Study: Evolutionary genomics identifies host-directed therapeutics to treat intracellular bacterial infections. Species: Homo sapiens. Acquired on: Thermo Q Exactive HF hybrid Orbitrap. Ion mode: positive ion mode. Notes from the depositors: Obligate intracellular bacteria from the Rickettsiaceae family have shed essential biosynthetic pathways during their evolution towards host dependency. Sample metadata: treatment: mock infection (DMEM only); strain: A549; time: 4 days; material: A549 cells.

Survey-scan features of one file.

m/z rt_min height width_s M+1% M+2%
268.104 0.39 2.2e6 1 - -
337.234 0.42 1.8e6 3 20 -
422.164 0.42 1.5e6 2 23 -
498.901 0.42 9.4e6 2 7 -
566.888 0.42 6.2e6 2 - -
359.240 0.42 4.8e6 2 19 -
294.939 0.42 4.3e6 2 - -
634.876 0.42 3.8e6 2 11 -
702.863 0.42 3.0e6 2 11 -
770.850 0.42 2.3e6 2 - -
838.838 0.42 1.7e6 2 - -
388.254 0.42 1.5e6 6 - -
906.825 0.42 1.5e6 2 - -
349.183 0.42 1.3e6 2 - -
344.228 0.42 1.3e6 6 14 -
353.157 0.42 1.2e6 2 22 -
476.306 0.42 1.1e6 6 - -
974.813 0.42 1.1e6 2 - -
393.209 0.42 1.1e6 2 - -
242.925 0.42 1.0e6 1 - -
446.887 0.42 9.5e5 1 - -
1042.800 0.42 9.4e5 1 - -
520.332 0.42 9.2e5 6 - -
309.131 0.42 8.8e5 6 27 -
1110.787 0.42 8.6e5 1 - -
437.236 0.42 7.9e5 2 26 -
233.078 0.43 1.0e7 2 9 7
305.157 0.43 3.5e6 2 12 -
277.105 0.43 2.8e6 2 10 -
432.280 0.43 1.4e6 6 - -
425.287 0.43 1.3e6 2 24 -
375.214 0.43 1.2e6 2 - -
302.218 0.43 1.2e6 3 13 -
331.209 0.43 1.2e6 2 15 -
351.099 0.43 9.3e5 3 18 -
239.149 0.44 6.1e6 6 11 2
231.120 0.44 1.5e6 4 - -
317.137 0.44 1.2e6 3 - -
283.175 0.44 1.1e6 6 14 -
287.127 0.44 9.7e5 3 - -
322.174 0.44 7.9e5 4 - -
485.358 0.45 4.4e6 2 28 7
261.112 0.45 4.2e6 3 9 -
243.183 0.45 4.1e6 2 33 -
225.121 0.45 1.6e6 3 - -
260.115 0.45 1.1e6 3 - -
239.137 0.45 1.5e6 3 - -
324.189 0.45 1.3e6 3 - -
259.105 0.45 1.1e6 3 - -
267.131 0.45 7.9e5 5 - -
316.212 0.46 4.3e6 4 16 -
287.089 0.46 1.4e6 3 - -
354.179 0.46 1.3e6 2 - -
243.120 0.46 1.0e6 3 - -
299.089 0.46 8.4e5 3 - -
338.205 0.47 3.4e6 3 15 -
345.131 0.47 2.4e6 3 17 -
352.220 0.47 2.3e6 3 19 -
281.183 0.47 2.1e6 3 - -
271.115 0.47 2.0e6 3 - -
251.125 0.47 1.5e6 3 - -
259.152 0.47 1.4e6 3 - -
267.167 0.47 1.3e6 3 - -
245.136 0.47 1.2e6 3 - -
357.131 0.47 1.2e6 3 - -
267.120 0.47 1.0e6 3 - -
287.146 0.47 1.0e6 3 - -
279.120 0.47 9.6e5 3 - -
343.115 0.47 9.4e5 3 - -
283.115 0.47 9.0e5 3 - -
253.141 0.47 8.9e5 3 - -
315.168 0.47 8.9e5 2 - -
372.189 0.47 8.2e5 3 - -
271.151 0.47 2.5e6 3 - -
341.157 0.47 2.1e6 3 16 -
327.141 0.47 1.5e6 3 - -
397.183 0.47 1.5e6 6 - -
567.364 0.47 1.4e6 3 40 -
259.201 0.47 1.4e6 3 - -
323.146 0.47 1.3e6 4 - -
339.141 0.47 1.2e6 6 18 28
415.303 0.47 1.2e6 3 - -
285.131 0.47 1.1e6 3 - -
295.115 0.47 1.0e6 3 - -
343.173 0.47 9.7e5 4 - -
269.136 0.47 9.6e5 3 - -
255.157 0.47 7.9e5 3 - -
300.199 0.48 6.3e6 3 34 -
329.157 0.48 5.3e6 3 16 7
317.174 0.48 1.9e6 2 16 -
434.780 0.48 1.9e6 3 67 -
403.194 0.48 1.7e6 3 18 -
313.162 0.48 1.4e6 4 - -
345.151 0.48 1.3e6 3 - -
381.188 0.48 1.2e6 8 - -
311.146 0.48 1.1e6 5 - -
245.186 0.48 1.1e6 3 - -
383.168 0.48 1.0e6 4 - -
325.162 0.48 8.9e5 5 28 -
316.177 0.48 8.2e5 3 - -
526.361 0.49 6.8e6 4 61 -
351.243 0.49 2.8e6 4 72 -
415.194 0.49 1.3e6 3 - -
399.199 0.49 1.1e6 6 - -
456.793 0.49 8.9e5 4 59 -
585.374 0.49 8.0e5 3 35 -
768.537 0.49 2.1e6 3 45 -
256.850 0.49 1.4e6 3 54 -
318.191 0.50 1.9e6 3 - -
352.233 0.50 1.0e6 3 - -
387.199 0.51 8.9e5 6 - -
331.209 0.52 5.2e6 2 - -
326.253 0.52 3.4e6 2 12 -
247.111 0.52 1.9e6 2 - -
392.228 0.52 1.9e6 6 17 -
420.259 0.52 1.6e6 5 24 -
346.222 0.52 1.5e6 5 18 -
334.222 0.52 1.4e6 3 - -
436.254 0.52 1.2e6 6 31 -
320.206 0.52 1.2e6 3 - -
406.244 0.52 1.1e6 6 - -
374.217 0.52 1.1e6 4 - -
348.238 0.52 1.0e6 3 - -
364.233 0.52 9.5e5 6 - -
462.270 0.52 9.2e5 6 - -
529.312 0.52 8.8e5 2 - -
434.238 0.52 8.5e5 5 - -
390.212 0.52 8.5e5 6 - -
404.228 0.52 8.4e5 5 - -
226.180 0.52 6.3e6 2 15 -
882.568 0.52 3.6e6 2 47 -
244.191 0.52 2.4e6 2 - -
362.217 0.52 2.1e6 4 18 -
334.186 0.52 1.9e6 3 - -
376.233 0.52 1.7e6 5 22 -
266.172 0.52 1.6e6 2 - -
324.238 0.52 1.4e6 2 - -
418.243 0.52 1.2e6 5 - -
388.233 0.52 1.2e6 4 - -
360.238 0.52 1.2e6 5 - -
450.270 0.52 9.9e5 6 - -
448.254 0.52 9.8e5 5 28 -
446.275 0.52 8.7e5 8 - -
576.369 0.53 5.6e6 3 67 -
404.264 0.53 1.8e6 5 21 -
455.225 0.53 1.4e6 7 23 -
384.582 0.53 1.3e6 2 51 -
441.210 0.53 1.1e6 10 - -
401.178 0.53 1.0e6 6 - -
464.285 0.53 9.9e5 6 - -
425.215 0.53 8.9e5 14 27 -
427.280 0.54 1.6e6 2 27 -
390.248 0.54 1.4e6 5 20 -
392.264 0.54 1.2e6 8 - -
459.220 0.54 1.2e6 6 28 -
418.280 0.54 1.1e6 4 - -
432.259 0.54 1.1e6 7 - -
434.275 0.54 1.1e6 7 - -
402.249 0.54 1.0e6 7 - -
374.253 0.54 9.2e5 6 - -
478.301 0.54 8.8e5 5 27 -
227.201 0.54 8.4e5 3 - -
388.269 0.54 8.2e5 9 - -
293.196 0.55 2.9e6 2 19 -
315.178 0.55 1.1e6 3 - -
406.280 0.55 1.0e6 6 - -
336.201 0.55 9.6e5 3 - -
310.222 0.55 9.2e5 3 - -
358.222 0.55 8.7e5 5 - -
384.295 0.55 6.2e6 2 18 -
367.269 0.55 2.9e6 2 17 -
350.217 0.55 2.1e6 3 - -
322.186 0.55 1.2e6 3 - -
448.291 0.55 9.8e5 10 - -
462.306 0.55 9.0e5 7 25 -
308.207 0.55 8.5e5 3 - -
299.110 0.55 8.3e5 3 - -
439.230 0.55 8.1e5 7 - -
499.251 0.55 8.0e5 9 - -
385.183 0.56 2.4e6 8 18 -
443.225 0.56 1.6e6 9 21 -
466.301 0.56 8.9e5 7 25 -
427.231 0.56 8.9e5 10 - -
394.244 0.56 8.4e5 7 - -
300.290 0.57 3.2e6 2 20 -
408.259 0.57 2.0e6 5 23 -
380.228 0.57 1.0e6 7 - -
438.321 0.57 2.6e6 2 30 -
641.437 0.57 1.2e6 2 41 -
228.196 0.58 8.5e6 3 15 -
250.178 0.58 4.4e6 3 13 -
442.337 0.60 1.8e6 2 26 13
368.264 0.60 1.5e6 2 17 -
273.091 0.60 7.9e5 3 - -
279.093 0.61 2.7e6 2 20 -
369.188 0.62 1.2e6 11 20 -
378.248 0.62 1.1e6 3 - -
713.422 0.62 1.1e7 2 42 11
348.202 0.62 7.4e6 3 18 -
357.214 0.62 3.3e6 2 42 -
754.485 0.62 1.7e6 2 40 13
377.746 0.62 1.5e6 2 - -
353.157 0.62 8.0e5 3 - -
291.216 0.64 2.8e6 2 18 -
304.175 0.64 2.3e6 3 13 -
308.243 0.64 8.8e5 3 - -
343.295 0.66 3.8e6 2 20 -
583.377 0.66 1.2e6 3 75 -
418.244 0.67 1.2e6 3 24 -
447.201 0.67 1.1e6 3 29 -
423.199 0.67 9.2e5 3 22 -
297.133 0.67 1.8e6 3 17 -
448.233 0.68 1.5e6 3 26 -
476.265 0.68 8.2e5 3 26 -
299.183 0.69 9.7e5 3 17 -
460.269 0.72 3.3e6 3 30 -
415.212 0.72 3.1e6 3 27 5
432.238 0.72 2.2e6 3 27 6
516.333 0.72 1.1e6 3 38 -
366.285 0.72 9.7e5 3 19 -
437.194 0.72 9.3e5 3 29 -
446.254 0.72 8.9e5 3 26 -
274.274 0.72 1.3e6 4 16 -
288.290 0.73 2.2e6 4 18 -
453.188 0.74 2.7e6 3 26 5
448.233 0.75 2.3e6 3 31 -
431.207 0.75 2.2e6 3 26 5
230.248 0.75 1.8e6 3 17 -
721.500 0.76 9.2e5 2 53 -
361.254 0.76 8.7e5 3 48 -
323.269 0.77 1.2e6 3 - -
442.400 0.77 9.2e6 3 30 5
363.262 0.77 6.8e6 3 20 4
399.333 0.77 1.6e6 3 23 -
385.317 0.77 1.2e6 3 19 -
356.363 0.77 9.9e5 4 27 -
414.369 0.77 8.0e5 3 21 -
337.105 0.79 2.4e6 3 21 -
288.196 0.82 9.1e5 4 18 -
307.248 0.83 1.2e6 3 17 -
459.488 0.84 3.5e6 2 33 5
316.285 0.87 8.8e5 3 18 -
370.295 0.89 1.0e6 3 22 -
254.248 0.89 1.5e6 3 16 -
272.258 0.89 9.8e5 3 16 -
468.309 0.90 4.5e6 3 25 4
270.316 0.91 4.7e6 3 19 2
354.285 0.93 6.1e6 97 - -
371.327 0.93 9.7e5 2 22 -
293.135 0.96 2.7e6 3 13 10
380.240 0.96 7.9e5 3 20 8
468.309 0.98 4.6e6 3 25 5
334.295 0.99 1.4e6 3 20 -
298.274 0.99 5.4e6 3 20 2
280.264 1.00 4.0e6 3 19 2
567.365 1.00 2.0e6 3 32 8
570.319 1.00 9.2e5 3 35 7
316.321 1.02 1.2e6 4 20 -
452.277 1.02 1.2e6 7 23 -
496.303 1.03 6.0e6 2 28 5
528.272 1.03 2.3e6 3 36 7
690.500 1.04 1.5e6 3 36 11
734.526 1.04 1.1e6 3 36 10
646.474 1.05 1.8e6 3 33 8
516.306 1.05 1.2e6 6 28 8
602.448 1.05 2.0e6 3 30 8
558.421 1.06 2.0e6 3 28 6
514.395 1.06 1.7e6 3 32 -
470.369 1.06 1.1e6 3 27 -
372.311 1.07 3.6e6 3 24 3
369.347 1.07 7.9e5 3 28 -
568.340 1.08 8.3e5 3 36 7
422.374 1.09 1.3e6 3 26 4
268.263 1.09 1.3e6 3 18 -
286.274 1.09 1.1e6 3 18 -
365.136 1.10 8.6e5 4 21 -
526.293 1.11 2.3e6 3 30 5
546.319 1.11 1.7e6 3 31 6
524.298 1.12 8.4e5 4 33 -
544.340 1.12 3.0e6 3 32 6
504.272 1.14 2.3e6 3 31 5
468.389 1.15 1.0e6 4 26 -
502.293 1.15 8.9e6 3 27 5
520.340 1.15 3.3e6 3 31 -
524.275 1.15 1.6e6 3 28 -
384.395 1.15 9.0e5 6 30 -
546.257 1.15 8.3e5 3 25 -
300.290 1.17 2.9e6 3 21 2
335.125 1.17 2.6e6 3 20 3
313.143 1.17 2.5e6 3 22 2
358.201 1.17 2.4e6 3 25 4
414.264 1.17 1.2e6 3 27 5
351.099 1.17 1.1e6 3 20 9
512.416 1.17 1.0e6 3 30 6
592.373 1.17 8.0e5 3 32 8
480.272 1.18 2.3e6 3 23 5
398.326 1.20 2.5e6 6 26 4
482.324 1.20 9.0e5 3 27 -
596.335 1.22 2.0e6 3 35 9
318.300 1.22 9.4e6 3 20 2
515.367 1.23 9.3e5 3 53 -
508.340 1.23 8.1e5 3 38 9
493.353 1.24 1.4e6 3 45 -
471.340 1.25 1.4e6 3 55 -
381.297 1.25 1.1e6 3 28 -
449.327 1.25 1.6e6 3 46 -
427.314 1.25 1.3e6 3 42 -
538.458 1.25 8.7e5 3 38 -
554.288 1.26 7.3e6 3 34 7
520.340 1.26 3.2e6 5 - -
486.355 1.26 2.9e6 3 26 4
500.371 1.26 2.7e6 3 26 6
792.568 1.26 2.2e6 3 46 12
576.270 1.26 1.3e6 3 29 7
421.232 1.26 1.3e6 3 20 -
836.594 1.26 1.3e6 3 46 14
444.308 1.26 1.1e6 3 22 -
748.542 1.27 2.8e6 3 43 14
572.335 1.27 1.1e7 3 33 6
704.515 1.27 3.6e6 3 40 9
286.274 1.27 1.6e6 3 18 -
660.489 1.28 4.6e6 3 33 8
572.437 1.29 5.0e6 3 32 8
616.463 1.29 4.9e6 3 36 8
308.279 1.29 9.3e5 4 15 -
528.411 1.30 4.0e6 3 29 7
340.230 1.30 3.2e6 3 20 4
484.384 1.30 2.6e6 3 30 5
440.358 1.30 1.2e6 3 29 -
291.253 1.30 1.1e6 4 19 -
266.284 1.31 2.0e6 3 19 -
574.252 1.32 2.0e6 3 24 7
548.335 1.32 5.2e6 3 33 6
552.270 1.32 4.0e6 3 29 -
321.166 1.32 2.1e6 3 16 9
389.268 1.32 1.3e6 3 33 -
322.271 1.35 2.0e6 3 25 -
252.268 1.35 1.4e6 3 20 -
546.356 1.36 1.5e6 4 32 10
518.322 1.37 3.0e6 3 31 -
506.288 1.37 2.2e6 3 32 -
408.324 1.41 1.1e6 3 28 4
270.185 1.42 2.0e6 3 19 -
501.326 1.47 3.5e6 3 29 3
546.353 1.48 4.9e6 5 - -
647.493 1.48 2.0e6 5 - -
547.353 1.49 4.3e6 4 40 -
786.578 1.49 8.6e5 3 64 -
550.305 1.49 8.4e5 4 - -
608.371 1.50 7.8e6 4 - -
518.321 1.50 6.2e6 3 30 -
689.538 1.50 4.0e6 5 50 14
263.047 1.50 3.0e6 3 15 -
525.253 1.50 2.0e6 3 23 -
995.569 1.50 1.7e6 3 87 29
375.172 1.50 1.5e6 3 - -
672.348 1.50 1.3e6 4 - -
592.376 1.50 8.3e5 5 - -
661.507 1.51 1.0e7 5 47 9
529.399 1.51 4.7e6 3 27 -
301.789 1.51 1.9e6 2 - -
1004.615 1.51 1.8e6 3 78 -
1018.643 1.51 1.7e6 3 78 25
982.630 1.51 1.6e6 3 - -
990.614 1.51 1.1e6 3 73 -
973.587 1.51 1.1e6 3 63 -
555.334 1.51 8.2e5 4 - -
991.671 1.51 7.9e5 2 - -
546.371 1.51 6.6e6 4 33 -
1008.645 1.51 8.9e5 2 - -
301.798 1.51 8.5e5 3 - -
609.374 1.52 2.9e6 4 - -
431.235 1.52 2.0e6 4 38 -
319.109 1.52 1.5e6 4 - -
1030.627 1.52 8.0e5 5 78 -
788.595 1.53 9.6e6 2 56 15
545.351 1.53 9.1e6 6 - -
544.337 1.53 5.2e6 3 - -
648.494 1.53 1.1e6 4 - -
618.439 1.53 8.2e5 5 - -
632.455 1.53 1.7e6 5 - -
456.335 1.53 9.7e5 2 47 -
454.293 1.54 6.3e6 3 25 -
574.350 1.54 3.9e6 4 35 -
284.295 1.54 1.2e6 4 - -
434.339 1.55 4.2e6 6 30 -
603.403 1.55 1.7e6 3 42 14
762.557 1.55 1.1e6 3 48 -
806.583 1.55 9.2e5 3 40 -
598.350 1.55 8.4e5 3 - -
476.275 1.55 8.2e5 3 - -
718.531 1.56 1.5e6 3 38 -
480.308 1.58 5.5e6 3 28 5
674.505 1.58 1.6e6 3 - -
532.304 1.58 1.5e6 6 36 -
502.291 1.58 1.2e6 3 28 -
630.479 1.58 2.0e6 3 32 10
546.318 1.58 8.0e5 3 26 -
425.214 1.59 3.7e6 3 23 3
586.452 1.59 2.0e6 3 33 6
